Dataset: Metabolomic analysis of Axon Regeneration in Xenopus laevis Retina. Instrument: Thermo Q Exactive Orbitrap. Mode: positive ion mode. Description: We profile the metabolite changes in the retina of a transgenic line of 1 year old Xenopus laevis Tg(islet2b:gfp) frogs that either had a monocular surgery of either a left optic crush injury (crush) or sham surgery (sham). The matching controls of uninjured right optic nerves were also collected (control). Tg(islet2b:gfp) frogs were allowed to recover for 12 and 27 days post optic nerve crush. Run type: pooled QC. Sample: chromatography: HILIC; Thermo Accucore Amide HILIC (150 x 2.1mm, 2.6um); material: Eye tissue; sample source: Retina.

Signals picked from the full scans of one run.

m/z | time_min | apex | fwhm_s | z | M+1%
200.0539 | 2.65 | 5.6e5 | 4 | - | -
139.1227 | 2.65 | 5.5e5 | 4 | - | -
388.2407 | 2.65 | 5.5e5 | 4 | 1 | 26
132.1018 | 2.65 | 5.4e5 | 5 | - | -
342.3359 | 2.65 | 5.3e5 | 4 | - | -
133.0758 | 2.65 | 5.1e5 | 4 | - | -
130.1589 | 2.65 | 5.0e5 | 4 | - | -
203.1750 | 2.65 | 5.0e5 | 4 | - | -
349.1823 | 2.65 | 4.9e5 | 4 | 1 | 14
453.2085 | 2.65 | 4.9e5 | 4 | - | -
236.1501 | 2.65 | 4.9e5 | 4 | - | -
409.1823 | 2.65 | 4.8e5 | 4 | - | -
273.1666 | 2.65 | 4.8e5 | 4 | - | -
414.3355 | 2.65 | 4.8e5 | 4 | - | -
111.0918 | 2.65 | 4.7e5 | 4 | - | -
488.3569 | 2.65 | 4.7e5 | 4 | - | -
300.2889 | 2.65 | 4.7e5 | 5 | 1 | 18
839.5399 | 2.65 | 4.5e5 | 4 | - | -
242.2836 | 2.65 | 4.5e5 | 4 | - | -
82.0530 | 2.65 | 4.5e5 | 4 | - | -
366.2912 | 2.65 | 4.4e5 | 4 | 1 | 23
270.2785 | 2.65 | 4.4e5 | 4 | - | -
312.2888 | 2.65 | 4.3e5 | 4 | 1 | 25
599.3885 | 2.65 | 4.3e5 | 4 | - | -
330.1990 | 2.65 | 4.3e5 | 4 | 1 | 20
116.1071 | 2.65 | 4.3e5 | 4 | - | -
416.2842 | 2.65 | 4.2e5 | 4 | - | -
277.1042 | 2.65 | 4.2e5 | 4 | - | -
273.0837 | 2.65 | 4.1e5 | 5 | - | -
198.0973 | 2.65 | 4.1e5 | 5 | - | -
708.4873 | 2.65 | 4.0e5 | 4 | - | -
239.1483 | 2.65 | 4.0e5 | 4 | - | -
277.1133 | 2.65 | 4.0e5 | 4 | - | -
566.3440 | 2.65 | 3.9e5 | 4 | 1 | 39
208.1175 | 2.65 | 3.8e5 | 4 | - | -
374.3407 | 2.65 | 3.8e5 | 4 | - | -
522.3179 | 2.65 | 3.8e5 | 5 | 1 | 29
138.0426 | 2.65 | 3.7e5 | 5 | - | -
258.2785 | 2.65 | 3.7e5 | 4 | 1 | 21
91.0545 | 2.65 | 3.7e5 | 4 | - | -
460.2680 | 2.65 | 3.7e5 | 5 | - | -
218.1899 | 2.65 | 3.7e5 | 4 | - | -
210.1347 | 2.65 | 3.6e5 | 5 | - | -
195.1488 | 2.65 | 3.6e5 | 4 | - | -
321.1301 | 2.65 | 3.6e5 | 4 | - | -
155.1442 | 2.65 | 3.6e5 | 5 | - | -
251.1847 | 2.65 | 3.6e5 | 5 | - | -
393.2083 | 2.65 | 3.6e5 | 4 | - | -
654.3959 | 2.65 | 3.5e5 | 4 | - | -
308.2424 | 2.65 | 3.5e5 | 4 | 1 | 20
444.3307 | 2.65 | 3.5e5 | 4 | 1 | 29
195.0985 | 2.65 | 3.4e5 | 4 | - | -
268.2111 | 2.65 | 3.4e5 | 5 | - | -
119.1179 | 2.65 | 3.3e5 | 4 | - | -
250.2007 | 2.65 | 3.2e5 | 5 | - | -
388.3927 | 2.65 | 3.1e5 | 4 | 1 | 39
336.2364 | 2.65 | 3.0e5 | 5 | - | -
111.0554 | 2.65 | 3.0e5 | 5 | - | -
296.2938 | 2.65 | 3.0e5 | 4 | - | -
338.2599 | 2.65 | 2.9e5 | 4 | - | -
114.1278 | 2.65 | 2.9e5 | 4 | - | -
127.1229 | 2.65 | 2.9e5 | 5 | - | -
193.1332 | 2.65 | 2.8e5 | 5 | - | -
597.3383 | 2.65 | 2.8e5 | 4 | 1 | 27
233.0780 | 2.65 | 2.8e5 | 5 | - | -
220.2055 | 2.65 | 2.8e5 | 4 | - | -
97.0763 | 2.65 | 2.8e5 | 4 | - | -
368.3513 | 2.65 | 2.7e5 | 4 | - | -
97.0399 | 2.65 | 2.7e5 | 4 | - | -
285.3273 | 2.65 | 2.7e5 | 4 | 1 | 25
155.1176 | 2.65 | 2.7e5 | 5 | - | -
437.2346 | 2.65 | 2.6e5 | 4 | - | -
296.2425 | 2.65 | 2.6e5 | 5 | - | -
497.2345 | 2.65 | 2.6e5 | 4 | - | -
698.4222 | 2.65 | 2.6e5 | 4 | 1 | 38
252.1435 | 2.65 | 2.6e5 | 5 | - | -
621.4385 | 2.65 | 2.6e5 | 4 | - | -
478.2919 | 2.65 | 2.5e5 | 4 | - | -
144.9819 | 2.65 | 2.4e5 | 5 | - | -
101.1076 | 2.65 | 2.4e5 | 5 | - | -
196.2055 | 2.65 | 2.4e5 | 4 | - | -
553.3122 | 2.65 | 2.4e5 | 5 | - | -
153.1383 | 2.65 | 2.3e5 | 4 | - | -
160.1329 | 2.65 | 2.3e5 | 4 | - | -
437.2137 | 2.65 | 2.3e5 | 4 | - | -
334.2862 | 2.65 | 2.3e5 | 5 | - | -
132.0030 | 2.65 | 2.2e5 | 4 | - | -
222.1694 | 2.65 | 2.2e5 | 4 | - | -
641.3648 | 2.65 | 2.2e5 | 4 | 1 | 42
226.1585 | 2.65 | 2.2e5 | 4 | - | -
354.4084 | 2.65 | 2.2e5 | 5 | 1 | 36
241.1693 | 2.65 | 2.2e5 | 4 | - | -
215.1250 | 2.65 | 2.2e5 | 7 | - | -
200.2368 | 2.65 | 2.2e5 | 4 | - | -
340.3202 | 2.65 | 2.1e5 | 4 | - | -
533.3863 | 2.65 | 2.1e5 | 4 | - | -
393.1874 | 2.65 | 2.1e5 | 5 | - | -
230.2473 | 2.65 | 2.1e5 | 5 | - | -
376.3563 | 2.65 | 2.1e5 | 5 | - | -
685.3907 | 2.65 | 2.1e5 | 5 | 1 | 34
432.2369 | 2.65 | 2.0e5 | 5 | - | -
631.2994 | 2.65 | 2.0e5 | 5 | - | -
665.4645 | 2.65 | 2.0e5 | 4 | - | -
173.0781 | 2.65 | 2.0e5 | 6 | - | -
387.0861 | 2.65 | 2.0e5 | 5 | - | -
119.0854 | 2.65 | 1.9e5 | 5 | - | -
371.0912 | 2.65 | 1.9e5 | 4 | - | -
71.0820 | 2.65 | 1.9e5 | 4 | - | -
330.3147 | 2.65 | 1.9e5 | 4 | - | -
206.1899 | 2.65 | 1.9e5 | 4 | - | -
359.2215 | 2.65 | 1.9e5 | 5 | - | -
277.0770 | 2.65 | 1.8e5 | 7 | - | -
543.2471 | 2.65 | 1.8e5 | 5 | - | -
587.2734 | 2.65 | 1.8e5 | 5 | - | -
362.3043 | 2.65 | 1.8e5 | 5 | - | -
137.0428 | 2.65 | 1.7e5 | 6 | - | -
173.1070 | 2.65 | 1.7e5 | 5 | - | -
452.2663 | 2.65 | 1.7e5 | 5 | - | -
148.0965 | 2.65 | 1.7e5 | 5 | - | -
287.1457 | 2.65 | 1.7e5 | 5 | - | -
378.1970 | 2.65 | 1.7e5 | 5 | - | -
509.2861 | 2.65 | 1.7e5 | 5 | - | -
140.0680 | 2.65 | 1.7e5 | 7 | - | -
220.0898 | 2.65 | 1.7e5 | 5 | - | -
742.4480 | 2.65 | 1.6e5 | 4 | 1 | 47
493.3122 | 2.65 | 1.6e5 | 4 | - | -
393.2850 | 2.65 | 1.6e5 | 4 | - | -
611.3739 | 2.65 | 1.6e5 | 4 | - | -
183.1003 | 2.65 | 1.6e5 | 7 | - | -
254.1896 | 2.65 | 1.6e5 | 5 | - | -
675.3257 | 2.65 | 1.5e5 | 5 | - | -
537.3383 | 2.65 | 1.5e5 | 4 | - | -
158.1537 | 2.65 | 1.5e5 | 4 | - | -
188.1641 | 2.65 | 1.5e5 | 5 | - | -
106.0653 | 2.65 | 1.5e5 | 5 | - | -
495.0891 | 2.65 | 1.5e5 | 4 | - | -
541.2608 | 2.65 | 1.5e5 | 5 | - | -
796.5392 | 2.65 | 1.4e5 | 4 | - | -
150.1275 | 2.65 | 1.4e5 | 5 | - | -
214.2524 | 2.65 | 1.4e5 | 5 | - | -
146.9800 | 2.65 | 1.4e5 | 6 | - | -
202.1796 | 2.65 | 1.4e5 | 5 | - | -
481.2608 | 2.65 | 1.4e5 | 4 | - | -
232.2054 | 2.65 | 1.3e5 | 4 | - | -
331.2082 | 2.65 | 1.3e5 | 4 | - | -
719.3518 | 2.65 | 1.3e5 | 4 | - | -
129.1385 | 2.65 | 1.3e5 | 7 | - | -
421.3160 | 2.65 | 1.3e5 | 5 | - | -
729.4165 | 2.65 | 1.2e5 | 6 | - | -
91.0536 | 2.65 | 1.2e5 | 5 | - | -
156.0418 | 2.65 | 1.2e5 | 4 | - | -
525.2868 | 2.65 | 1.2e5 | 16 | - | -
786.4744 | 2.65 | 1.2e5 | 4 | 1 | 67
192.1743 | 2.65 | 1.2e5 | 5 | - | -
527.2731 | 2.65 | 1.2e5 | 5 | - | -
449.2859 | 2.65 | 1.2e5 | 6 | - | -
340.2571 | 2.65 | 1.1e5 | 5 | - | -
342.3723 | 2.65 | 1.1e5 | 5 | - | -
174.1486 | 2.65 | 1.1e5 | 6 | - | -
209.2008 | 2.65 | 1.1e5 | 5 | - | -
121.9744 | 2.65 | 1.1e5 | 7 | - | -
581.3641 | 2.65 | 1.1e5 | 6 | - | -
390.3355 | 2.65 | 1.1e5 | 6 | - | -
481.2399 | 2.65 | 1.1e5 | 5 | - | -
81.9883 | 2.65 | 1.1e5 | 8 | - | -
405.0521 | 2.65 | 1.1e5 | 4 | - | -
283.1743 | 2.65 | 1.1e5 | 5 | - | -
333.1875 | 2.65 | 1.1e5 | 3 | - | -
172.1692 | 2.65 | 1.0e5 | 6 | - | -
336.2734 | 2.65 | 1.0e5 | 5 | - | -
772.4668 | 2.65 | 1.0e5 | 6 | - | -
394.3515 | 2.65 | 1.0e5 | 4 | - | -
625.3907 | 2.65 | 9.8e4 | 4 | - | -
612.3670 | 2.65 | 9.8e4 | 4 | - | -
526.4301 | 2.65 | 9.7e4 | 4 | - | -
602.3733 | 2.65 | 9.5e4 | 5 | - | -
377.2134 | 2.65 | 9.2e4 | 5 | - | -
328.3200 | 2.65 | 9.2e4 | 5 | - | -
479.0942 | 2.65 | 9.1e4 | 13 | - | -
558.3468 | 2.65 | 8.9e4 | 4 | - | -
94.0655 | 2.65 | 8.8e4 | 5 | - | -
424.3622 | 2.65 | 8.8e4 | 5 | - | -
420.3309 | 2.65 | 7.9e4 | 7 | - | -
156.1380 | 2.65 | 7.8e4 | 6 | - | -
452.3205 | 2.65 | 7.8e4 | 5 | - | -
570.4558 | 2.65 | 7.7e4 | 5 | - | -
342.2629 | 2.65 | 7.7e4 | 6 | - | -
291.2156 | 2.65 | 7.5e4 | 10 | - | -
276.2679 | 2.65 | 7.4e4 | 7 | - | -
646.3986 | 2.65 | 7.3e4 | 7 | - | -
653.4124 | 2.65 | 7.0e4 | 6 | - | -
141.1383 | 2.77 | 8.7e5 | 7 | 1 | 10
200.0538 | 2.77 | 6.7e5 | 6 | - | -
284.3213 | 2.77 | 4.2e5 | 5 | - | -
284.3373 | 2.77 | 3.5e5 | 6 | - | -
285.3270 | 2.77 | 2.3e5 | 6 | - | -
587.2733 | 2.77 | 1.8e5 | 5 | - | -
314.3406 | 2.77 | 1.8e5 | 6 | - | -
568.3405 | 2.77 | 1.5e5 | 6 | - | -
150.1274 | 2.77 | 1.5e5 | 8 | - | -
509.2862 | 2.77 | 1.5e5 | 7 | - | -
313.1977 | 2.77 | 1.5e5 | 8 | - | -
336.2363 | 2.77 | 1.4e5 | 6 | - | -
206.1898 | 2.77 | 1.4e5 | 7 | - | -
387.0861 | 2.77 | 1.4e5 | 6 | - | -
585.2867 | 2.77 | 1.3e5 | 6 | - | -
332.2706 | 2.77 | 1.3e5 | 6 | - | -
121.0162 | 2.77 | 1.2e5 | 7 | - | -
564.3947 | 2.77 | 1.2e5 | 5 | - | -
370.3669 | 2.77 | 1.2e5 | 7 | - | -
527.2731 | 2.77 | 1.2e5 | 6 | - | -
784.4876 | 2.77 | 1.2e5 | 6 | - | -
232.2054 | 2.77 | 1.1e5 | 6 | - | -
340.3566 | 2.77 | 1.1e5 | 7 | - | -
449.2856 | 2.77 | 1.0e5 | 7 | - | -
482.4036 | 2.77 | 9.4e4 | 6 | - | -
196.1440 | 2.77 | 9.3e4 | 7 | - | -
278.0664 | 2.77 | 9.3e4 | 7 | - | -
498.3983 | 2.77 | 7.9e4 | 7 | - | -
384.3459 | 2.77 | 7.5e4 | 6 | - | -
217.1042 | 2.79 | 9.8e5 | 5 | - | -
353.1443 | 2.79 | 6.1e5 | 6 | - | -
273.1665 | 2.79 | 4.2e5 | 5 | - | -
488.3569 | 2.79 | 4.1e5 | 6 | 1 | 35
342.3358 | 2.79 | 4.0e5 | 5 | - | -
453.2084 | 2.79 | 3.9e5 | 5 | - | -
321.1301 | 2.79 | 3.5e5 | 5 | 1 | 29
564.3575 | 2.79 | 3.4e5 | 6 | 1 | 26
444.3307 | 2.79 | 2.8e5 | 6 | 1 | 34
277.1041 | 2.79 | 2.5e5 | 6 | - | -
597.3385 | 2.79 | 2.5e5 | 6 | - | -
296.2939 | 2.79 | 2.4e5 | 5 | - | -
608.3834 | 2.79 | 2.3e5 | 6 | - | -
460.3102 | 2.79 | 2.1e5 | 6 | - | -
368.3512 | 2.79 | 1.8e5 | 6 | - | -
71.0820 | 2.79 | 1.8e5 | 6 | - | -
272.2940 | 2.79 | 1.8e5 | 6 | - | -
685.3909 | 2.79 | 1.7e5 | 5 | - | -
302.2835 | 2.79 | 1.4e5 | 6 | - | -
421.3161 | 2.79 | 1.4e5 | 7 | - | -
400.3048 | 2.79 | 1.3e5 | 6 | - | -
696.4353 | 2.79 | 1.2e5 | 6 | - | -
504.3363 | 2.79 | 1.0e5 | 6 | - | -
390.3354 | 2.79 | 8.3e4 | 8 | - | -
342.3722 | 2.79 | 7.8e4 | 6 | - | -
118.0863 | 2.80 | 9.8e5 | 5 | - | -
288.2889 | 2.80 | 9.8e5 | 6 | 1 | 17
180.0586 | 2.80 | 9.7e5 | 5 | 1 | 11
195.1223 | 2.80 | 9.6e5 | 5 | 1 | 9
236.1501 | 2.80 | 9.4e5 | 5 | 1 | 14
368.4241 | 2.80 | 9.1e5 | 5 | 1 | 24
299.3050 | 2.80 | 9.1e5 | 5 | 1 | 18
348.3251 | 2.80 | 9.0e5 | 5 | 1 | 22
263.0882 | 2.80 | 8.8e5 | 5 | 1 | 20
261.1302 | 2.80 | 8.8e5 | 5 | - | -
352.1814 | 2.80 | 8.6e5 | 6 | 1 | 19
326.3772 | 2.80 | 8.6e5 | 5 | 1 | 17
314.3044 | 2.80 | 8.4e5 | 5 | 1 | 23
271.2737 | 2.80 | 8.2e5 | 5 | 1 | 16
118.1227 | 2.80 | 7.9e5 | 5 | - | -
476.3053 | 2.80 | 7.8e5 | 6 | 1 | 26
102.1280 | 2.80 | 7.7e5 | 4 | - | -
167.1540 | 2.80 | 7.6e5 | 5 | - | -
313.3204 | 2.80 | 7.4e5 | 5 | 1 | 25
305.1562 | 2.80 | 7.2e5 | 5 | - | -
133.0759 | 2.80 | 7.2e5 | 5 | - | -
139.1227 | 2.80 | 6.3e5 | 5 | - | -
228.2317 | 2.80 | 6.2e5 | 5 | - | -
532.3830 | 2.80 | 6.1e5 | 6 | 1 | 29
460.2680 | 2.80 | 6.1e5 | 5 | 1 | 29
102.0552 | 2.80 | 6.1e5 | 5 | - | -
790.5363 | 2.80 | 6.0e5 | 5 | 1 | 45
372.2581 | 2.80 | 5.9e5 | 5 | 1 | 22
198.0973 | 2.80 | 5.9e5 | 4 | - | -
620.4352 | 2.80 | 5.9e5 | 6 | - | -
208.1175 | 2.80 | 5.8e5 | 5 | - | -
312.3616 | 2.80 | 5.8e5 | 6 | 1 | 18
328.2320 | 2.80 | 5.7e5 | 5 | 1 | 19
212.1429 | 2.80 | 5.7e5 | 5 | - | -
414.3355 | 2.80 | 5.6e5 | 5 | 1 | 33
318.2783 | 2.80 | 5.6e5 | 6 | 1 | 28
285.2893 | 2.80 | 5.6e5 | 6 | - | -
409.1823 | 2.80 | 5.5e5 | 5 | - | -
258.2784 | 2.80 | 5.5e5 | 6 | 1 | 24
303.1196 | 2.80 | 5.4e5 | 5 | - | -
138.0426 | 2.80 | 5.4e5 | 4 | - | -
251.1847 | 2.80 | 5.3e5 | 4 | - | -
792.5525 | 2.80 | 5.1e5 | 6 | - | -
520.3314 | 2.80 | 5.0e5 | 6 | 1 | 22
111.0918 | 2.80 | 5.0e5 | 5 | - | -
388.2406 | 2.80 | 4.8e5 | 6 | - | -
365.1563 | 2.80 | 4.8e5 | 5 | - | -
340.3929 | 2.80 | 4.7e5 | 6 | 1 | 23
270.3147 | 2.80 | 4.7e5 | 6 | 1 | 25
599.3886 | 2.80 | 4.7e5 | 6 | 1 | 32
196.2056 | 2.80 | 4.6e5 | 5 | 1 | 19
273.0836 | 2.80 | 4.6e5 | 6 | - | -
210.1347 | 2.80 | 4.6e5 | 5 | - | -
349.1823 | 2.80 | 4.6e5 | 5 | - | -
764.5207 | 2.80 | 4.5e5 | 7 | 1 | 60
222.1695 | 2.80 | 4.5e5 | 5 | - | -
416.2842 | 2.80 | 4.5e5 | 5 | - | -
132.1018 | 2.80 | 4.5e5 | 5 | - | -
250.2006 | 2.80 | 4.5e5 | 6 | - | -
242.2836 | 2.80 | 4.4e5 | 5 | - | -
195.1488 | 2.80 | 4.3e5 | 5 | - | -
366.2912 | 2.80 | 4.3e5 | 5 | 1 | 26
270.2785 | 2.80 | 4.1e5 | 5 | - | -
97.0763 | 2.80 | 4.1e5 | 5 | - | -
203.1750 | 2.80 | 4.0e5 | 5 | - | -
610.3700 | 2.80 | 3.9e5 | 6 | - | -
664.4612 | 2.80 | 3.8e5 | 6 | 1 | 40
227.1537 | 2.80 | 3.8e5 | 5 | - | -
308.2423 | 2.80 | 3.8e5 | 6 | - | -
91.0545 | 2.80 | 3.7e5 | 4 | - | -
312.2888 | 2.80 | 3.7e5 | 6 | - | -
195.0985 | 2.80 | 3.6e5 | 6 | - | -
393.2084 | 2.80 | 3.6e5 | 5 | - | -
114.1278 | 2.80 | 3.5e5 | 4 | - | -
193.1332 | 2.80 | 3.5e5 | 5 | - | -
864.5514 | 2.80 | 3.5e5 | 6 | 1 | 51
116.1071 | 2.80 | 3.5e5 | 5 | - | -
566.3439 | 2.80 | 3.5e5 | 6 | - | -
239.1483 | 2.80 | 3.4e5 | 6 | - | -
708.4875 | 2.80 | 3.4e5 | 6 | 1 | 32
230.2473 | 2.80 | 3.4e5 | 4 | - | -
155.1442 | 2.80 | 3.4e5 | 5 | - | -
268.2110 | 2.80 | 3.4e5 | 6 | - | -
155.1176 | 2.80 | 3.4e5 | 5 | - | -
452.2663 | 2.80 | 3.4e5 | 5 | - | -
111.0554 | 2.80 | 3.3e5 | 5 | - | -
144.9819 | 2.80 | 3.3e5 | 4 | - | -
654.3963 | 2.80 | 3.2e5 | 6 | 1 | 42
522.3180 | 2.80 | 3.2e5 | 5 | 1 | 32
252.1435 | 2.80 | 3.1e5 | 5 | - | -
374.3407 | 2.80 | 3.1e5 | 6 | 1 | 24
127.1229 | 2.80 | 3.0e5 | 5 | - | -
553.3124 | 2.80 | 3.0e5 | 6 | - | -
119.1179 | 2.80 | 3.0e5 | 5 | - | -
285.3274 | 2.80 | 3.0e5 | 3 | - | -
106.0653 | 2.80 | 2.9e5 | 8 | - | -
277.1133 | 2.80 | 2.8e5 | 5 | - | -
220.0898 | 2.80 | 2.8e5 | 5 | - | -
497.2348 | 2.80 | 2.8e5 | 5 | 1 | 22
437.2345 | 2.80 | 2.8e5 | 5 | - | -
218.1899 | 2.80 | 2.7e5 | 5 | - | -
200.2368 | 2.80 | 2.6e5 | 5 | - | -
338.2598 | 2.80 | 2.6e5 | 6 | 1 | 29
132.0031 | 2.80 | 2.6e5 | 5 | - | -
233.0781 | 2.80 | 2.6e5 | 5 | - | -
101.1076 | 2.80 | 2.5e5 | 6 | - | -
241.1693 | 2.80 | 2.5e5 | 5 | - | -
866.5677 | 2.80 | 2.5e5 | 6 | 1 | 58
153.1383 | 2.80 | 2.5e5 | 5 | - | -
296.2424 | 2.80 | 2.4e5 | 5 | - | -
428.3723 | 2.80 | 2.4e5 | 6 | - | -
330.1989 | 2.80 | 2.4e5 | 5 | - | -
183.1004 | 2.80 | 2.4e5 | 5 | - | -
226.1584 | 2.80 | 2.3e5 | 6 | - | -
160.1329 | 2.80 | 2.2e5 | 5 | - | -
378.1970 | 2.80 | 2.1e5 | 6 | - | -
388.3927 | 2.80 | 2.1e5 | 6 | - | -
90.0917 | 2.80 | 2.1e5 | 4 | - | -
393.1875 | 2.80 | 2.1e5 | 6 | - | -
437.2138 | 2.80 | 2.1e5 | 8 | - | -
432.2369 | 2.80 | 2.0e5 | 5 | - | -
173.1070 | 2.80 | 2.0e5 | 4 | - | -
635.3652 | 2.80 | 1.9e5 | 6 | - | -
215.1249 | 2.80 | 1.9e5 | 5 | - | -
430.3880 | 2.80 | 1.9e5 | 5 | - | -
478.2916 | 2.80 | 1.9e5 | 6 | - | -
481.2605 | 2.80 | 1.9e5 | 5 | - | -
173.0781 | 2.80 | 1.9e5 | 4 | - | -
376.3563 | 2.80 | 1.9e5 | 5 | - | -
752.5137 | 2.80 | 1.9e5 | 6 | 1 | 20
202.1798 | 2.80 | 1.9e5 | 4 | - | -
631.2992 | 2.80 | 1.9e5 | 5 | - | -
402.3566 | 2.80 | 1.8e5 | 6 | - | -
641.3643 | 2.80 | 1.8e5 | 7 | - | -
371.0912 | 2.80 | 1.8e5 | 6 | - | -
220.2054 | 2.80 | 1.8e5 | 6 | - | -
244.2630 | 2.80 | 1.8e5 | 5 | - | -
156.1380 | 2.80 | 1.8e5 | 5 | - | -
340.3202 | 2.80 | 1.7e5 | 6 | - | -
748.5252 | 2.80 | 1.7e5 | 6 | 1 | 34
393.2849 | 2.80 | 1.7e5 | 5 | - | -
652.4098 | 2.80 | 1.7e5 | 4 | - | -
334.2863 | 2.80 | 1.7e5 | 6 | - | -
277.0769 | 2.80 | 1.7e5 | 8 | - | -
330.3146 | 2.80 | 1.7e5 | 5 | - | -
148.0965 | 2.80 | 1.6e5 | 6 | - | -
169.1696 | 2.80 | 1.6e5 | 4 | - | -
812.5203 | 2.80 | 1.6e5 | 6 | - | -
495.0892 | 2.80 | 1.6e5 | 5 | - | -
493.3122 | 2.80 | 1.6e5 | 8 | - | -
158.1536 | 2.80 | 1.5e5 | 5 | - | -
136.0504 | 2.80 | 1.5e5 | 6 | - | -
295.0876 | 2.80 | 1.5e5 | 5 | - | -
774.5407 | 2.80 | 1.5e5 | 6 | 1 | 51
129.1385 | 2.80 | 1.5e5 | 5 | - | -
